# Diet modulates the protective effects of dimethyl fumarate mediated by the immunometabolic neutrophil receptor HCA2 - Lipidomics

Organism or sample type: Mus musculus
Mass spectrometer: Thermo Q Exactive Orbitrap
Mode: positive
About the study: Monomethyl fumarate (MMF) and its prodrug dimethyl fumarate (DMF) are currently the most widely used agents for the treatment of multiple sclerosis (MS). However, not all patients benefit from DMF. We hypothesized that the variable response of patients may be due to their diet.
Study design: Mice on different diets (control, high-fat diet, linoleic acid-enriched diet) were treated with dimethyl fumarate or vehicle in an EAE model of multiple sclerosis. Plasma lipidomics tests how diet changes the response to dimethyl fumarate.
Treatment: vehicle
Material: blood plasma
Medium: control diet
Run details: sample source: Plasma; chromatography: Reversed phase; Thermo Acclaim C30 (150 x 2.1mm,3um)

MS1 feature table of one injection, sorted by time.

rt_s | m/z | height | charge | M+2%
1325 | 397.3829 | 3.3e6 | - | -
1325 | 1195.1269 | 2.1e6 | 1 | -
1325 | 860.8441 | 1.8e6 | - | -
1325 | 834.8288 | 1.6e6 | - | -
1325 | 947.8400 | 1.2e6 | 1 | -
1325 | 994.9180 | 9.3e5 | 1 | -
1325 | 1361.2777 | 7.4e5 | - | -
1325 | 865.8006 | 6.0e5 | - | -
1328 | 944.9023 | 7.3e6 | 1 | -
1328 | 974.9128 | 5.8e6 | 1 | -
1328 | 922.8816 | 4.1e6 | 1 | -
1328 | 970.9173 | 2.9e6 | 1 | -
1328 | 1000.9281 | 2.6e6 | 1 | -
1328 | 979.8678 | 1.1e6 | 1 | -
1328 | 928.8386 | 5.7e5 | - | -
1328 | 605.5516 | 4.0e5 | - | -
1331 | 897.8271 | 7.4e6 | 1 | -
1331 | 923.8431 | 6.9e6 | 1 | -
1331 | 866.8565 | 6.1e6 | 1 | 20
1331 | 871.8116 | 5.4e6 | 1 | -
1331 | 949.8581 | 3.2e6 | 1 | -
1331 | 645.6184 | 2.9e6 | 1 | -
1331 | 901.8613 | 6.3e5 | 1 | -
1331 | 1159.0545 | 6.0e5 | 1 | -
1331 | 944.8492 | 5.6e5 | 1 | -
1331 | 552.5080 | 4.1e5 | - | -
1331 | 1026.9453 | 3.0e5 | - | -
1331 | 2005.8382 | 2.8e5 | - | -
1331 | 970.8666 | 2.1e5 | - | -
1334 | 621.6191 | 4.7e6 | - | -
1334 | 967.8693 | 2.3e6 | - | -
1334 | 975.8732 | 1.1e6 | 1 | -
1334 | 701.6221 | 1.1e6 | 1 | -
1334 | 1507.2853 | 6.3e5 | 1 | 57
1334 | 1481.2713 | 5.3e5 | 1 | 59
1334 | 874.8572 | 5.0e5 | - | -
1334 | 848.8451 | 4.6e5 | - | -
1334 | 1375.2996 | 4.1e5 | 1 | -
1334 | 1534.3075 | 4.0e5 | - | -
1334 | 853.8025 | 3.3e5 | - | -
1334 | 879.8169 | 3.2e5 | - | -
1334 | 1186.0820 | 2.8e5 | - | -
1334 | 719.5763 | 2.1e5 | - | -
1334 | 954.8932 | 2.0e5 | - | -
1337 | 988.9294 | 8.8e6 | 1 | 27
1337 | 962.9136 | 8.0e6 | 1 | 25
1337 | 936.8982 | 7.1e6 | 1 | 21
1337 | 1014.9448 | 3.7e6 | 1 | -
1337 | 1349.2826 | 3.2e6 | 1 | 50
1337 | 1354.2388 | 2.0e6 | 1 | 53
1337 | 993.8849 | 1.8e6 | 1 | -
1337 | 941.8541 | 1.3e6 | 1 | -
1337 | 1974.8795 | 9.7e5 | - | -
1337 | 2006.8488 | 8.7e5 | 1 | 101
1337 | 1948.8569 | 7.9e5 | - | -
1337 | 1019.9002 | 7.8e5 | 1 | -
1337 | 1954.8161 | 6.9e5 | - | -
1337 | 633.6181 | 6.9e5 | - | -
1337 | 999.8734 | 3.4e5 | - | -
1337 | 822.8292 | 3.3e5 | - | -
1337 | 1067.9833 | 2.7e5 | - | -
1337 | 1988.8872 | 2.6e5 | - | -
1337 | 963.8770 | 2.6e5 | 1 | -
1337 | 628.3760 | 2.1e5 | - | -
1337 | 905.8362 | 2.1e5 | - | -
1337 | 894.7615 | 1.6e5 | - | -
1337 | 801.8279 | 1.5e5 | - | -
1337 | 923.7940 | 1.5e5 | - | -
1339 | 1980.8373 | 8.2e6 | 1 | 104
1339 | 1975.8860 | 6.8e6 | - | -
1339 | 670.6514 | 4.4e6 | - | -
1339 | 675.6067 | 2.5e6 | 1 | -
1339 | 607.6039 | 1.3e6 | 1 | -
1339 | 906.8875 | 1.1e6 | 1 | -
1339 | 880.8717 | 1.0e6 | 1 | -
1339 | 996.9345 | 1.0e6 | 1 | -
1339 | 932.9042 | 9.3e5 | 1 | -
1339 | 911.8434 | 6.6e5 | 1 | -
1339 | 958.9193 | 6.4e5 | 1 | -
1339 | 1040.9607 | 5.7e5 | 1 | -
1339 | 1348.1924 | 3.9e5 | 1 | 79
1339 | 937.8591 | 3.8e5 | 1 | -
1339 | 1001.8883 | 3.5e5 | 1 | -
1339 | 897.7791 | 3.2e5 | - | -
1339 | 870.7605 | 2.5e5 | - | -
1339 | 823.5161 | 2.5e5 | - | -
1339 | 659.6353 | 2.1e5 | - | -
1339 | 946.8641 | 2.1e5 | - | -
1339 | 946.7913 | 2.0e5 | 1 | -
1342 | 1263.1925 | 4.9e6 | - | -
1342 | 976.9295 | 2.5e6 | 1 | 22
1342 | 673.6520 | 1.1e6 | 1 | -
1342 | 885.8278 | 7.5e5 | - | -
1342 | 862.8615 | 6.9e5 | 1 | 24
1342 | 1268.1476 | 6.3e5 | 1 | 55
1342 | 1344.2500 | 5.5e5 | - | -
1342 | 888.8783 | 5.2e5 | 1 | -
1342 | 1028.9611 | 4.7e5 | 1 | -
1342 | 635.6353 | 4.4e5 | - | -
1342 | 867.8182 | 3.4e5 | 1 | -
1342 | 1996.8647 | 3.4e5 | - | -
1342 | 920.7772 | 3.2e5 | 1 | -
1342 | 1994.8494 | 2.8e5 | - | -
1342 | 929.8933 | 2.6e5 | - | -
1342 | 893.8333 | 2.0e5 | - | -
1342 | 1093.9957 | 1.5e5 | - | -
1345 | 950.9149 | 2.0e6 | 1 | 21
1345 | 1002.9462 | 1.2e6 | 1 | -
1345 | 981.8843 | 5.4e5 | - | -
1345 | 955.8698 | 5.2e5 | 1 | -
1345 | 836.8468 | 4.1e5 | 1 | -
1345 | 1007.9025 | 3.1e5 | 1 | -
1347 | 920.9058 | 5.1e6 | 1 | 21
1347 | 925.8608 | 3.7e6 | 1 | 22
1347 | 647.6367 | 3.4e6 | 1 | -
1347 | 972.9362 | 2.3e6 | 1 | 24
1347 | 977.8914 | 1.2e6 | 1 | -
1347 | 675.6674 | 7.7e5 | 1 | -
1347 | 1212.9976 | 4.9e5 | 1 | -
1347 | 903.8798 | 4.3e5 | 1 | -
1347 | 1510.3098 | 2.8e5 | 1 | -
1347 | 1484.2954 | 2.4e5 | 1 | -
1347 | 841.8008 | 2.1e5 | - | -
1347 | 1536.3296 | 1.9e5 | - | -
1347 | 1119.0105 | 1.7e5 | - | -
1349 | 621.6215 | 5.5e6 | 1 | 10
1349 | 946.9215 | 4.0e6 | 1 | 24
1349 | 894.8910 | 3.5e6 | 1 | 21
1349 | 899.8455 | 3.0e6 | 1 | -
1349 | 951.8768 | 2.3e6 | 1 | 25
1349 | 579.5378 | 4.8e5 | 1 | -
1349 | 1068.9967 | 4.6e5 | 1 | -
1349 | 877.8653 | 2.8e5 | 1 | -
1349 | 999.9554 | 2.5e5 | - | -
1349 | 876.8753 | 1.6e5 | - | -
1351 | 990.9489 | 2.1e6 | 1 | 26
1351 | 649.6521 | 1.6e6 | 1 | 10
1351 | 1042.9800 | 6.0e5 | 1 | -
1351 | 972.8845 | 1.6e5 | 1 | -
1353 | 964.9335 | 1.8e6 | 1 | 22
1353 | 1016.9646 | 1.1e6 | 1 | -
1353 | 1095.0123 | 6.9e5 | 1 | 30
1353 | 995.9045 | 6.3e5 | 1 | -
1353 | 1099.9678 | 2.2e5 | 1 | -
1353 | 1047.9353 | 2.2e5 | 1 | -
1355 | 969.8893 | 5.9e5 | 1 | -
1355 | 1021.9205 | 4.0e5 | 1 | -
1355 | 661.6508 | 2.0e5 | 1 | -
1356 | 934.9232 | 4.6e5 | 1 | 20
1356 | 939.8785 | 3.9e5 | 1 | 24
1356 | 1171.0441 | 1.5e5 | 1 | -
1358 | 1331.2596 | 2.0e6 | 1 | 56
1358 | 1336.2131 | 4.9e5 | 1 | 64
1358 | 913.8630 | 4.6e5 | 1 | 21
1358 | 635.6381 | 4.5e5 | - | -
1358 | 965.8931 | 2.0e5 | 1 | -
1359 | 908.9077 | 3.8e5 | 1 | 26
1359 | 1056.9962 | 2.9e5 | 1 | -
1359 | 960.9388 | 2.7e5 | 1 | 22
1359 | 1083.0143 | 2.3e5 | 1 | -
1359 | 1121.0274 | 1.9e5 | 1 | -
1359 | 901.7329 | 1.9e5 | 1 | -
1361 | 316.1885 | 4.6e5 | - | -
1361 | 1004.9648 | 3.7e5 | 1 | -
1361 | 1109.0286 | 3.0e5 | 1 | -
1362 | 978.9484 | 4.7e5 | 1 | 20
1364 | 1000.9691 | 3.7e5 | 1 | -
1364 | 1030.9802 | 2.5e5 | 1 | -
1364 | 1005.9233 | 2.0e5 | 1 | 26
1364 | 1147.0435 | 1.9e5 | 1 | -
1365 | 948.9381 | 1.9e6 | 1 | 23
1365 | 953.8932 | 1.6e6 | 1 | 22
1365 | 675.6690 | 9.8e5 | 1 | -
1365 | 931.9105 | 1.6e5 | 1 | -
1367 | 1097.0277 | 8.6e5 | 1 | -
1367 | 1101.9830 | 2.8e5 | 1 | -
1368 | 649.6532 | 1.7e6 | 1 | 12
1368 | 927.8769 | 1.4e6 | 1 | 23
1368 | 922.9222 | 1.4e6 | 1 | 23
1368 | 974.9541 | 9.7e5 | 1 | 25
1368 | 1071.0119 | 7.5e5 | 1 | 29
1368 | 979.9088 | 7.0e5 | 1 | 24
1368 | 677.6843 | 3.3e5 | 1 | -
1368 | 1075.9668 | 2.6e5 | 1 | -
1370 | 1123.0436 | 7.2e5 | 1 | 33
1370 | 1018.9804 | 4.4e5 | 1 | 23
1370 | 1127.9987 | 2.7e5 | 1 | -
1370 | 1023.9349 | 1.6e5 | 1 | -
1371 | 992.9643 | 5.3e5 | 1 | 24
1371 | 941.9633 | 1.5e5 | - | -
1373 | 1044.9961 | 4.5e5 | 1 | -
1373 | 962.9542 | 1.9e5 | 1 | 26
1373 | 997.9191 | 1.8e5 | 1 | -
1373 | 1049.9522 | 1.7e5 | 1 | -
1373 | 927.7470 | 1.5e5 | 1 | -
1375 | 1111.0438 | 4.0e5 | 1 | 32
1375 | 1399.3221 | 3.1e5 | 1 | 56
1375 | 878.7347 | 2.6e5 | - | -
1375 | 1059.0108 | 1.6e5 | 1 | -
1375 | 913.9342 | 1.5e5 | 1 | 29
1377 | 1085.0277 | 3.2e5 | 1 | -
1377 | 663.6698 | 1.5e5 | 1 | -
1378 | 941.8933 | 2.0e5 | 1 | -
1378 | 936.9390 | 1.7e5 | 1 | 35
1383 | 877.7311 | 4.5e5 | - | -
1383 | 903.7467 | 3.6e5 | 1 | -
1384 | 981.9240 | 4.2e5 | 1 | 25
1386 | 1125.0587 | 9.0e5 | 1 | 36
1386 | 976.9692 | 4.5e5 | 1 | 25
1386 | 1073.0271 | 3.4e5 | 1 | 31
1386 | 1130.0136 | 3.4e5 | 1 | 31
1387 | 1099.0432 | 7.8e5 | 1 | 33
1387 | 677.6850 | 4.6e5 | 1 | 12
1387 | 1103.9982 | 3.2e5 | 1 | 26
1387 | 1002.9852 | 2.2e5 | 1 | 28
1389 | 955.9075 | 5.2e5 | 1 | 22
1389 | 950.9532 | 4.9e5 | 1 | 25
1390 | 1047.0114 | 2.5e5 | 1 | -
1390 | 1151.0733 | 1.9e5 | 1 | -
1392 | 1020.9949 | 4.1e5 | 1 | 23
1392 | 1025.9494 | 1.6e5 | 1 | -
1396 | 1113.0577 | 1.9e5 | 1 | -
1402 | 1127.0737 | 3.7e5 | 1 | 35
1404 | 1101.0581 | 3.0e5 | 1 | 32
1405 | 1106.0138 | 1.5e5 | 1 | 29
1407 | 1153.0890 | 2.2e5 | 1 | 35
1407 | 1132.0287 | 1.7e5 | 1 | 37
1416 | 880.7494 | 5.1e5 | - | -
1416 | 905.7611 | 5.0e5 | 1 | -
1416 | 924.8010 | 2.7e5 | - | -
1416 | 923.7923 | 2.0e5 | - | -
1416 | 853.7302 | 1.9e5 | - | -
1429 | 369.3524 | 2.2e6 | 1 | -
1429 | 690.6209 | 1.4e6 | 1 | 14
1429 | 695.5765 | 1.1e6 | 1 | 14
1429 | 877.8080 | 7.2e5 | - | -
1429 | 666.6204 | 6.7e5 | 1 | -
1429 | 671.5761 | 5.1e5 | 1 | -
1429 | 896.7719 | 3.8e5 | - | -
1429 | 882.7641 | 2.8e5 | - | -
1429 | 924.7994 | 2.5e5 | - | -
1429 | 719.5769 | 2.4e5 | 1 | 18
1429 | 715.6245 | 2.3e5 | - | -
1488 | 896.7691 | 1.6e5 | - | -
1523 | 1501.4219 | 3.2e5 | 1 | 70
1523 | 1506.3752 | 1.7e5 | 1 | 72
1554 | 1569.4839 | 2.1e5 | 1 | 79
1554 | 1529.4530 | 2.0e5 | 1 | 73
1602 | 872.7727 | 2.8e5 | 1 | -
1602 | 877.7279 | 1.9e5 | 1 | -
1676 | 369.3517 | 3.8e5 | 1 | -
1676 | 690.6195 | 2.0e5 | 1 | -
1676 | 671.5750 | 1.8e5 | 1 | -
1676 | 696.5779 | 1.5e5 | 1 | -
1698 | 695.5747 | 2.6e5 | 1 | -
1698 | 872.7714 | 1.9e5 | 1 | -
1698 | 875.7902 | 1.8e5 | - | -
1698 | 900.8043 | 1.8e5 | - | -
1763 | 874.7870 | 2.3e5 | - | -
1805 | 874.7834 | 2.4e6 | 1 | -
1805 | 695.5720 | 1.8e6 | 1 | -
1805 | 876.7981 | 1.8e6 | 1 | 18
1805 | 872.7687 | 1.5e6 | 1 | -
1805 | 900.7990 | 1.4e6 | 1 | -
1805 | 898.7839 | 1.2e6 | 1 | -
1805 | 879.7385 | 1.2e6 | 1 | -
1805 | 786.5987 | 1.0e6 | 1 | -
1805 | 902.8144 | 1.0e6 | 1 | -
1805 | 758.5677 | 9.0e5 | 1 | -
1805 | 881.7537 | 8.3e5 | 1 | 20
1805 | 877.7242 | 7.7e5 | - | -
1805 | 905.7543 | 6.5e5 | 1 | -
1805 | 903.7396 | 6.1e5 | - | -
1805 | 369.3504 | 5.7e5 | 1 | -
1805 | 810.5984 | 5.7e5 | - | -
1805 | 848.7680 | 5.4e5 | 1 | -
1805 | 907.7698 | 4.7e5 | 1 | -
1805 | 690.6172 | 4.1e5 | - | -
1805 | 760.5817 | 3.7e5 | - | -
1805 | 577.5177 | 3.3e5 | - | -
1805 | 853.7239 | 3.1e5 | - | -
1805 | 782.5676 | 2.8e5 | - | -
1805 | 850.7829 | 2.8e5 | 1 | -
1805 | 784.5823 | 2.7e5 | - | -
1805 | 603.5320 | 2.5e5 | - | -
1805 | 605.6056 | 1.6e5 | - | -
1805 | 855.7390 | 1.6e5 | - | -
1805 | 830.8024 | 1.6e5 | - | -
1861 | 369.3511 | 4.5e5 | 1 | -
1861 | 874.7859 | 3.9e5 | 1 | -
1861 | 876.8006 | 3.3e5 | 1 | -
1861 | 695.5739 | 3.3e5 | 1 | -
1861 | 690.6186 | 3.0e5 | 1 | -
1861 | 872.7710 | 2.5e5 | 1 | -
1861 | 900.8028 | 2.3e5 | 1 | -
1861 | 898.7876 | 2.2e5 | 1 | -
1861 | 879.7413 | 2.0e5 | 1 | -
1861 | 881.7567 | 1.8e5 | 1 | 16
1861 | 877.7262 | 1.6e5 | 1 | -
1921 | 874.7855 | 1.8e5 | 1 | -
1921 | 695.5741 | 1.7e5 | 1 | -
1978 | 369.3514 | 2.6e5 | - | -
1978 | 874.7860 | 2.5e5 | 1 | -
1978 | 695.5739 | 2.2e5 | - | -
1978 | 872.7708 | 1.6e5 | 1 | -
1978 | 900.8031 | 1.5e5 | 1 | -
1988 | 593.5305 | 1.5e5 | - | -
1992 | 874.7854 | 3.6e5 | 1 | -
1992 | 876.7999 | 2.9e5 | 1 | -
1992 | 879.7400 | 2.6e5 | 1 | -
1992 | 872.7701 | 2.4e5 | - | -
1992 | 695.5733 | 2.3e5 | - | -
1992 | 900.8016 | 2.2e5 | 1 | -
1992 | 898.7880 | 1.9e5 | - | -
1992 | 881.7567 | 1.8e5 | 1 | -
1998 | 874.7855 | 2.3e5 | 1 | -
1998 | 695.5734 | 1.6e5 | - | -
1998 | 879.7408 | 1.6e5 | - | -
1998 | 900.8028 | 1.6e5 | - | -
2022 | 874.7859 | 1.8e5 | 1 | -
2069 | 549.5432 | 2.3e5 | - | -
2115 | 465.4492 | 1.7e5 | - | -
2131 | 874.7855 | 1.8e5 | 1 | -
2131 | 695.5738 | 1.5e5 | - | -
2144 | 493.4988 | 2.1e5 | - | -
2147 | 525.5253 | 1.9e5 | - | -
2161 | 874.7846 | 7.7e5 | 1 | -
2161 | 872.7697 | 5.0e5 | - | -
2161 | 879.7397 | 4.8e5 | - | -
2161 | 900.8013 | 4.8e5 | 1 | -
2161 | 898.7863 | 4.0e5 | - | -
2161 | 876.7990 | 4.0e5 | 1 | 20
2161 | 902.8161 | 3.7e5 | 1 | 28
2161 | 905.7557 | 2.5e5 | - | -
2161 | 881.7557 | 2.3e5 | 1 | -
2161 | 848.7690 | 2.1e5 | - | -
2161 | 369.3508 | 2.0e5 | - | -
2161 | 495.9044 | 2.0e5 | 1 | -
2162 | 664.6787 | 1.8e5 | - | -
2173 | 464.4645 | 5.9e5 | 1 | -
2177 | 636.6474 | 2.5e5 | - | -
2178 | 524.5222 | 4.7e5 | - | -
2182 | 580.5847 | 3.6e5 | - | -
2184 | 492.4959 | 5.5e5 | - | -
2184 | 608.6160 | 3.1e5 | - | -
2185 | 552.5535 | 5.2e5 | - | -
2185 | 520.5273 | 2.7e5 | 1 | -
2185 | 521.5120 | 2.5e5 | - | -
2196 | 548.5585 | 1.5e5 | - | -
2197 | 581.5877 | 1.7e5 | - | -
2199 | 553.5565 | 2.2e5 | - | -
2202 | 510.5061 | 2.3e5 | 1 | -
2202 | 482.4739 | 1.7e5 | - | -
2202 | 538.5378 | 1.6e5 | - | -
2205 | 566.8873 | 9.4e5 | 1 | -
2205 | 920.8396 | 9.3e5 | 1 | -
2205 | 716.8777 | 9.0e5 | 1 | -
2205 | 634.8747 | 9.0e5 | 1 | -
2205 | 852.8524 | 8.8e5 | 1 | -
2205 | 702.8619 | 8.8e5 | 1 | -
2205 | 988.8273 | 8.7e5 | 1 | -
2205 | 648.8903 | 8.2e5 | 1 | -
2205 | 580.9029 | 8.1e5 | 1 | -
2205 | 784.8648 | 8.0e5 | 1 | -
2205 | 430.9125 | 7.8e5 | - | -
2205 | 770.8489 | 7.8e5 | 1 | -
2205 | 1056.8145 | 7.8e5 | 1 | -
2205 | 498.8998 | 7.8e5 | - | -
2205 | 838.8363 | 7.7e5 | 1 | -
2205 | 256.2990 | 7.4e5 | 1 | -
2205 | 906.8234 | 7.2e5 | 1 | -
2205 | 974.8110 | 7.0e5 | 1 | -
2205 | 512.9155 | 6.9e5 | 1 | -
2205 | 1124.8017 | 6.8e5 | 1 | -
2205 | 444.9282 | 6.8e5 | 1 | -
2205 | 1042.7985 | 5.5e5 | 1 | -
2205 | 1192.7897 | 5.0e5 | 1 | -
2205 | 1110.7861 | 4.8e5 | - | -
2205 | 934.8557 | 4.7e5 | 1 | -
2205 | 866.8686 | 4.7e5 | 1 | -
2205 | 1260.7773 | 3.8e5 | 1 | -
2205 | 730.8931 | 3.8e5 | - | -
2205 | 1070.8311 | 3.7e5 | 1 | -
2205 | 1138.8186 | 3.7e5 | 1 | -
2205 | 1002.8446 | 3.7e5 | 1 | -
2205 | 1328.7638 | 3.5e5 | - | -
2205 | 1178.7726 | 3.5e5 | 1 | -
2205 | 662.9058 | 3.0e5 | - | -
2205 | 798.8807 | 2.9e5 | - | -
2205 | 594.9186 | 2.9e5 | - | -
2205 | 1206.8079 | 2.8e5 | 1 | -
2205 | 1274.7939 | 2.5e5 | - | -
2205 | 1396.7512 | 2.4e5 | - | -
2205 | 526.9311 | 2.3e5 | - | -
2205 | 1246.7603 | 2.3e5 | - | -
2205 | 954.8336 | 2.2e5 | - | -
2205 | 458.9439 | 2.1e5 | - | -
2205 | 509.8831 | 2.0e5 | - | -
2205 | 777.8563 | 1.9e5 | - | -
2205 | 913.8306 | 1.9e5 | - | -
2205 | 523.8984 | 1.8e5 | - | -
2205 | 743.8630 | 1.8e5 | - | -
2205 | 879.8380 | 1.8e5 | - | -
2205 | 886.8464 | 1.8e5 | - | -
2205 | 1342.7805 | 1.8e5 | - | -
2205 | 1022.8211 | 1.6e5 | - | -
2205 | 1314.7475 | 1.6e5 | - | -
2205 | 1090.8088 | 1.6e5 | - | -
2205 | 811.8502 | 1.5e5 | - | -
2205 | 555.8887 | 1.5e5 | - | -
2207 | 331.0445 | 3.4e5 | - | -
2207 | 353.0261 | 2.0e5 | - | -
2209 | 411.0935 | 2.1e5 | 1 | -
